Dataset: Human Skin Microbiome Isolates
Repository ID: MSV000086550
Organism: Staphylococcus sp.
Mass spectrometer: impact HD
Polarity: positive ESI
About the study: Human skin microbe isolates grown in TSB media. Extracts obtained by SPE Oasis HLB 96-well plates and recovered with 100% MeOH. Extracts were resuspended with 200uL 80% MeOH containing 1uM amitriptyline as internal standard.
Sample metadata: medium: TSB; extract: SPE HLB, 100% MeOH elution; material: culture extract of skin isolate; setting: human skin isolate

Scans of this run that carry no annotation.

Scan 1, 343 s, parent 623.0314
289.9315 48 | 291.9260 41 | 331.9435 87 | 351.9509 70 | 393.9636 177 | 395.9591 43 | 413.9708 101 | 415.9664 117 | 455.9841 152 | 457.9798 42 | 475.9898 155 | 477.9858 305 | 540.0040 826 | 541.0071 93 | 558.0153 271 | 623.0317 999

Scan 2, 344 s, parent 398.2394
297.2654 75 | 340.3481 82 | 396.2231 55 | 398.2382 999

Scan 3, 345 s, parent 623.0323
269.9232 40 | 287.9370 43 | 289.9315 62 | 291.9272 41 | 331.9446 106 | 351.9504 73 | 353.9480 44 | 373.9581 51 | 393.9642 231 | 413.9699 117 | 415.9680 137 | 455.9831 161 | 457.9785 46 | 475.9906 186 | 477.9851 363 | 478.9854 45 | 540.0047 935 | 541.0060 81 | 558.0157 311 | 623.0320 999

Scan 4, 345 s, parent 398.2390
340.3504 138 | 398.2379 999

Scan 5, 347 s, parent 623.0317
289.9324 55 | 331.9447 98 | 351.9524 72 | 353.9484 41 | 393.9644 203 | 413.9709 117 | 415.9678 126 | 455.9829 180 | 457.9792 55 | 475.9904 201 | 477.9865 329 | 540.0031 961 | 541.0089 84 | 558.0148 311 | 623.0309 999

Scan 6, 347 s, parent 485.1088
211.0612 26 | 485.1094 999

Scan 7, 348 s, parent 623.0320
269.9246 48 | 289.9309 77 | 290.9144 42 | 331.9447 99 | 333.9399 43 | 351.9501 100 | 393.9630 222 | 413.9699 128 | 415.9668 130 | 455.9832 188 | 457.9801 52 | 475.9897 209 | 477.9854 378 | 540.0047 985 | 541.0052 91 | 558.0154 317 | 623.0314 999

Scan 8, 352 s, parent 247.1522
70.0314 89 | 83.0288 71 | 98.0321 78 | 120.0546 257 | 124.0617 999 | 125.0604 79 | 148.0642 282 | 154.0520 208 | 165.0935 54

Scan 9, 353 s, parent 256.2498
74.0281 32 | 83.0556 20 | 88.0450 122 | 95.0564 23 | 102.0627 66 | 135.0911 23 | 256.2496 999

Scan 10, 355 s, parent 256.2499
74.0277 14 | 83.0546 17 | 88.0463 87 | 102.0623 133 | 114.0646 13 | 116.0810 40 | 130.0990 31 | 144.1139 18 | 158.1310 26 | 186.1696 15 | 200.1839 15 | 256.2502 999

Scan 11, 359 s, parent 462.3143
299.0515 20 | 333.1507 18 | 350.1855 145 | 351.1870 27 | 381.2923 39 | 462.3144 999

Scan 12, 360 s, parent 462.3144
299.0482 38 | 350.1851 95 | 459.3497 38 | 460.3109 32 | 462.3142 999

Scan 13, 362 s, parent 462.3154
350.1857 112 | 351.1901 43 | 459.3371 65 | 462.3149 999

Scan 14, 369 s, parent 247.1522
91.0253 37 | 107.0343 65 | 120.0543 103 | 124.0614 999 | 125.0643 72 | 148.0646 226 | 154.0516 47 | 165.0939 64

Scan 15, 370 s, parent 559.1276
171.0420 97 | 559.1285 999

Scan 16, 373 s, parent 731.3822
194.9843 33 | 195.0665 13 | 211.0631 16 | 299.0956 6 | 511.1961 6 | 520.2974 60 | 521.3037 27 | 537.4829 6 | 658.3148 10 | 675.3193 42 | 676.3180 16 | 677.3271 11 | 714.3814 50 | 715.3879 32 | 716.3844 14 | 731.3823 999

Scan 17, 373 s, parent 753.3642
194.9843 11 | 558.2785 31 | 579.5291 7 | 753.3651 999

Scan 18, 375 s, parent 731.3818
194.9854 50 | 195.0656 20 | 211.0645 8 | 212.0632 6 | 216.9071 7 | 355.1686 7 | 520.2962 51 | 521.3031 30 | 522.3023 17 | 537.4850 13 | 644.0114 17 | 658.3202 10 | 675.3184 32 | 676.3206 20 | 677.3044 7 | 714.3782 65 | 715.3837 47 | 716.3763 13 | 717.3914 8 | 731.3821 999

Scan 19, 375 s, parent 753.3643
194.9852 15 | 558.2816 18 | 753.3650 999

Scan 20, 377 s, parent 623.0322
269.9232 45 | 287.9366 44 | 289.9311 76 | 291.9273 47 | 329.9489 42 | 331.9438 122 | 351.9527 77 | 373.9575 40 | 393.9638 224 | 395.9600 44 | 413.9711 146 | 415.9666 138 | 455.9832 194 | 457.9784 63 | 475.9901 196 | 477.9854 373 | 540.0041 999 | 541.0067 94 | 558.0153 295 | 623.0309 994

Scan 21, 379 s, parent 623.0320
269.9240 40 | 289.9312 48 | 291.9269 40 | 311.9360 40 | 329.9488 44 | 331.9446 118 | 351.9510 84 | 353.9458 42 | 373.9579 40 | 393.9619 186 | 413.9701 134 | 415.9665 129 | 455.9837 184 | 457.9799 51 | 475.9897 216 | 477.9850 365 | 478.9824 41 | 540.0043 934 | 541.0067 94 | 558.0143 310 | 623.0314 999

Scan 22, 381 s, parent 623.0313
125.9667 42 | 289.9323 77 | 290.9167 41 | 331.9458 118 | 351.9514 75 | 353.9462 52 | 373.9573 49 | 393.9646 239 | 413.9716 149 | 415.9666 112 | 455.9843 215 | 457.9789 56 | 475.9893 203 | 477.9856 390 | 478.9855 43 | 540.0040 949 | 541.0076 86 | 558.0161 298 | 623.0320 999

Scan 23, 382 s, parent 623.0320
289.9306 69 | 331.9436 116 | 351.9504 102 | 353.9459 50 | 373.9573 42 | 393.9639 219 | 395.9611 43 | 413.9709 155 | 415.9664 147 | 455.9839 227 | 457.9793 61 | 475.9904 213 | 477.9850 377 | 478.9825 44 | 540.0041 999 | 541.0079 96 | 558.0148 329 | 623.0311 996

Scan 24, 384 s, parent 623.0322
287.9369 41 | 289.9326 72 | 331.9450 138 | 333.9406 42 | 351.9517 76 | 353.9491 45 | 373.9561 50 | 393.9641 260 | 395.9602 48 | 413.9722 138 | 415.9651 147 | 455.9832 202 | 457.9813 69 | 475.9893 230 | 477.9853 381 | 478.9844 47 | 540.0038 999 | 541.0059 100 | 558.0151 334 | 623.0312 973

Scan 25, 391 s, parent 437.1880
84.0510 54 | 437.1880 999

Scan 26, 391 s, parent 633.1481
194.9840 19 | 223.0466 16 | 225.0439 30 | 285.0020 21 | 286.9942 15 | 301.0466 14 | 355.0624 38 | 356.0609 14 | 357.0605 38 | 358.0661 14 | 494.4555 18 | 495.4614 11 | 631.4751 17 | 633.1500 999

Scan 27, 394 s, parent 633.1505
73.0132 13 | 223.0476 24 | 224.0449 7 | 225.0404 11 | 227.0215 9 | 283.0373 6 | 284.9995 15 | 286.0011 10 | 286.9954 11 | 299.0515 14 | 300.0505 13 | 301.0491 14 | 302.0489 6 | 355.0612 29 | 356.0624 15 | 357.0596 53 | 358.0592 11 | 359.0209 7 | 360.0251 8 | 361.0212 10 | 373.0912 7 | 633.1502 999

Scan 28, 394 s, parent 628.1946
73.0134 97 | 149.0224 77 | 207.0166 62 | 223.0469 426 | 224.0501 90 | 225.0274 266 | 226.0304 61 | 266.9872 84 | 281.0379 123 | 284.9980 380 | 285.9965 88 | 286.9969 74 | 299.0505 512 | 300.0493 112 | 355.0620 999 | 356.0625 421 | 357.0581 177 | 359.0195 248 | 360.0203 86 | 371.0917 171 | 372.0952 101 | 429.0837 81

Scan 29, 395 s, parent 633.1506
223.0469 29 | 224.0464 8 | 225.0329 18 | 226.0269 9 | 227.0245 8 | 284.9995 16 | 285.9972 12 | 286.9951 17 | 299.0501 19 | 300.0540 8 | 301.0472 21 | 302.0497 6 | 355.0611 25 | 356.0613 25 | 357.0620 51 | 358.0615 8 | 360.0222 9 | 361.0208 15 | 371.0909 7 | 372.0918 8 | 373.0941 7 | 633.1495 999

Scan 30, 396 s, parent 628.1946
167.0337 66 | 223.0481 528 | 224.0470 115 | 225.0266 236 | 266.9871 91 | 281.0383 82 | 284.9974 390 | 285.9964 111 | 286.9950 96 | 297.0706 73 | 299.0500 469 | 300.0523 131 | 303.0083 69 | 341.0093 65 | 355.0612 999 | 356.0626 387 | 357.0594 220 | 359.0197 220 | 360.0192 102 | 371.0941 142 | 372.0962 76 | 429.0837 97

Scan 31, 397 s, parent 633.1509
223.0474 20 | 225.0332 32 | 281.0368 19 | 283.0427 20 | 284.9982 18 | 285.9973 45 | 286.9934 26 | 299.0462 35 | 301.0507 51 | 355.0644 23 | 356.0604 47 | 357.0624 52 | 358.0564 29 | 359.0207 31 | 631.4275 17 | 631.4854 21 | 633.1501 999

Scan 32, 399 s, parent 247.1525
83.0292 72 | 98.0298 45 | 107.0321 56 | 120.0545 62 | 124.0616 999 | 125.0671 128 | 131.9259 23 | 148.0642 192 | 149.0672 38 | 154.0493 25 | 165.0928 82

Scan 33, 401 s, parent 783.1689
184.0535 223 | 198.9547 73 | 355.0623 38 | 357.0571 50 | 411.3431 59 | 551.4924 28 | 781.2048 139 | 781.5051 82 | 783.1688 999

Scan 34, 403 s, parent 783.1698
184.0541 329 | 198.9538 47 | 223.0450 40 | 393.2905 56 | 411.3378 46 | 413.2626 64 | 523.4676 64 | 780.6518 46 | 781.2068 443 | 781.4953 75 | 783.1732 999

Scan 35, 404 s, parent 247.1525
80.9153 24 | 83.0306 46 | 98.0325 27 | 107.0325 113 | 120.0534 31 | 124.0614 999 | 125.0641 64 | 148.0626 265 | 149.0663 29 | 154.0524 38 | 165.0930 89 | 189.0925 23

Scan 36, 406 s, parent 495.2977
121.0775 38 | 184.8704 47 | 493.2814 42 | 493.3442 63 | 495.2961 999

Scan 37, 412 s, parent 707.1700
73.0139 9 | 223.0489 10 | 224.0471 9 | 225.0322 12 | 284.9991 16 | 286.9970 15 | 299.0524 29 | 300.0531 16 | 301.0473 20 | 343.0036 9 | 355.0620 35 | 356.0618 29 | 357.0620 39 | 358.0591 13 | 359.0229 16 | 360.0193 12 | 361.0169 22 | 373.0893 12 | 431.0852 12 | 537.4863 23 | 704.5134 11 | 707.1706 999

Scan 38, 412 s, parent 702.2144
73.0147 98 | 149.0219 97 | 223.0474 405 | 224.0473 91 | 225.0267 352 | 266.9861 117 | 281.0375 185 | 284.9976 399 | 297.0711 113 | 299.0502 534 | 300.0520 115 | 341.0077 142 | 355.0607 999 | 356.0638 456 | 357.0597 214 | 358.0616 106 | 359.0205 511 | 360.0214 146 | 361.0169 103 | 371.0959 199 | 373.0951 100 | 429.0834 157

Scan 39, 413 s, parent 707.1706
167.0337 10 | 223.0476 25 | 225.0428 16 | 281.0387 11 | 285.0006 15 | 285.9995 11 | 286.9938 16 | 299.0530 24 | 300.0522 12 | 301.0471 23 | 343.0067 10 | 355.0614 30 | 356.0626 30 | 357.0585 51 | 358.0581 13 | 359.0231 22 | 360.0233 11 | 361.0167 25 | 373.0901 19 | 431.0815 20 | 537.4857 10 | 707.1703 999

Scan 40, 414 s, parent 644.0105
211.0957 152 | 237.0939 152 | 252.0687 171 | 255.2137 204 | 283.2529 999 | 284.2514 433 | 311.2817 523 | 453.3842 161 | 523.4694 328 | 534.3418 367 | 545.4410 324 | 644.0104 186

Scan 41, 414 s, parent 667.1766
73.0146 114 | 149.0219 113 | 167.0340 196 | 221.0688 169 | 225.0258 349 | 239.0804 316 | 283.2519 643 | 284.2520 90 | 284.9991 184 | 299.0475 186 | 311.2829 450 | 312.2887 143 | 341.0088 350 | 342.0054 88 | 343.0035 91 | 355.0615 293 | 356.0635 106 | 359.0196 999 | 360.0215 287 | 361.0199 211 | 429.0827 123 | 430.0848 117

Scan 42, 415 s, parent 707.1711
223.0477 26 | 224.0497 11 | 225.0397 14 | 284.9985 21 | 286.9962 12 | 299.0519 20 | 300.0505 16 | 301.0482 18 | 343.0071 9 | 355.0610 46 | 356.0629 26 | 357.0595 53 | 358.0613 20 | 359.0226 22 | 360.0201 18 | 361.0176 21 | 362.0216 8 | 371.0929 12 | 372.0927 12 | 373.0903 12 | 431.0848 9 | 707.1701 999

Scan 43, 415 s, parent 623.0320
289.9322 58 | 290.9148 46 | 331.9440 94 | 351.9523 63 | 353.9482 44 | 393.9638 213 | 395.9611 41 | 413.9722 125 | 415.9663 116 | 455.9827 184 | 457.9770 44 | 475.9894 220 | 477.9857 347 | 478.9862 46 | 540.0047 999 | 541.0056 101 | 558.0145 292 | 623.0317 958

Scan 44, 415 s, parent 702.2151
73.0140 89 | 149.0230 86 | 167.0343 110 | 223.0481 389 | 224.0491 102 | 225.0281 187 | 281.0383 137 | 284.9981 297 | 297.0709 89 | 299.0508 536 | 300.0515 147 | 301.0485 101 | 341.0089 135 | 355.0612 999 | 356.0621 349 | 357.0585 197 | 359.0208 459 | 360.0212 139 | 361.0195 103 | 371.0931 259 | 429.0835 191 | 430.0854 96

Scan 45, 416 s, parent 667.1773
73.0142 136 | 149.0236 307 | 167.0354 231 | 221.0692 186 | 225.0264 316 | 239.0786 402 | 283.2515 698 | 284.2587 131 | 284.9970 265 | 299.0486 207 | 311.2851 609 | 312.2892 128 | 341.0092 435 | 342.0101 134 | 342.9945 175 | 355.0623 308 | 356.0581 88 | 359.0196 999 | 360.0220 288 | 361.0165 273 | 429.0864 210 | 430.0845 87

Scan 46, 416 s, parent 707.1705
223.0478 26 | 224.0475 11 | 225.0332 14 | 281.0392 10 | 284.9973 19 | 286.0008 11 | 286.9957 13 | 299.0497 35 | 300.0515 13 | 301.0492 22 | 355.0609 41 | 356.0620 30 | 357.0595 60 | 358.0569 17 | 359.0213 25 | 360.0199 19 | 361.0169 18 | 371.0925 11 | 373.0958 12 | 430.0830 10 | 431.0790 10 | 707.1699 999

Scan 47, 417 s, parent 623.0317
269.9243 42 | 289.9310 54 | 331.9449 110 | 351.9523 73 | 353.9487 51 | 393.9641 224 | 413.9723 124 | 415.9664 126 | 455.9833 174 | 457.9789 63 | 475.9898 171 | 477.9851 345 | 540.0040 956 | 541.0067 93 | 558.0154 262 | 623.0322 999

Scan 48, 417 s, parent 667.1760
90.9465 61 | 167.0342 61 | 225.0273 67 | 226.9351 49 | 239.0780 183 | 255.2164 56 | 283.2516 999 | 284.2554 230 | 299.0522 105 | 311.2832 789 | 312.2862 246 | 355.0614 73 | 359.0221 286 | 360.0244 74 | 429.0889 68 | 430.0965 53 | 496.2674 48 | 551.4932 48 | 552.3262 58 | 552.4993 47

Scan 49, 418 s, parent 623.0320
125.9668 45 | 269.9243 42 | 289.9322 72 | 329.9486 47 | 331.9443 123 | 351.9516 96 | 353.9483 45 | 373.9553 42 | 393.9646 233 | 413.9697 142 | 415.9672 130 | 455.9820 195 | 457.9787 52 | 475.9897 209 | 477.9864 365 | 478.9872 45 | 540.0043 999 | 541.0064 89 | 558.0150 354 | 623.0320 962

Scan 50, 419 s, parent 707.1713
194.9857 36 | 223.0446 44 | 224.0534 30 | 301.0552 34 | 355.0516 41 | 356.0633 56 | 357.0605 69 | 373.0865 29 | 374.0814 30 | 431.0847 31 | 537.4874 115 | 646.4594 39 | 647.4570 37 | 704.6282 29 | 705.4649 36 | 707.1715 999

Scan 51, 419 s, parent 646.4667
123.0925 21 | 184.8683 23 | 194.9868 51 | 230.0514 19 | 284.8026 31 | 355.1288 19 | 508.4670 19 | 523.4626 24 | 524.4705 42 | 534.3383 60 | 535.3347 25 | 536.3239 24 | 545.4545 25 | 643.4337 24 | 646.4653 999

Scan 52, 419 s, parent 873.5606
80.9189 10 | 271.2091 10 | 286.2318 9 | 299.0466 11 | 355.0618 11 | 359.0221 14 | 631.3315 14 | 645.3512 28 | 646.3505 13 | 871.4922 10 | 873.5593 999

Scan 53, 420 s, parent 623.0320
269.9237 43 | 287.9365 44 | 289.9309 70 | 291.9273 45 | 331.9452 142 | 351.9519 70 | 353.9463 43 | 373.9552 41 | 393.9639 223 | 395.9598 47 | 413.9708 144 | 415.9664 135 | 455.9837 207 | 457.9775 52 | 475.9895 223 | 477.9864 397 | 540.0045 999 | 541.0062 105 | 558.0151 310 | 623.0319 987

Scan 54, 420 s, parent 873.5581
80.9170 17 | 194.9856 17 | 299.0506 19 | 631.3322 18 | 645.3408 17 | 873.5594 999

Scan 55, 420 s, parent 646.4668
97.0708 23 | 194.9828 45 | 196.9781 30 | 507.4322 26 | 523.4592 33 | 524.4737 25 | 534.3391 64 | 646.4661 999

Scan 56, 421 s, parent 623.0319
289.9312 59 | 290.9162 41 | 291.9272 47 | 329.9482 40 | 331.9448 121 | 351.9510 89 | 353.9470 61 | 373.9546 38 | 393.9642 229 | 413.9710 127 | 415.9670 127 | 455.9833 187 | 457.9781 65 | 475.9908 203 | 477.9857 341 | 540.0039 999 | 541.0063 82 | 558.0148 317 | 559.0172 38 | 623.0318 989

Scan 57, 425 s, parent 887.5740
645.3508 26 | 646.3469 10 | 887.5729 999

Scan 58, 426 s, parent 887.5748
194.9832 6 | 645.3483 35 | 646.3505 12 | 717.4785 5 | 767.4842 5 | 887.5743 999

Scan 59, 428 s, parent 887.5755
299.2451 6 | 300.2513 7 | 631.3280 9 | 645.3473 37 | 646.3454 10 | 887.5742 999

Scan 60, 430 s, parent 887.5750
190.8820 8 | 645.3489 28 | 646.3469 9 | 659.3562 8 | 887.5739 999
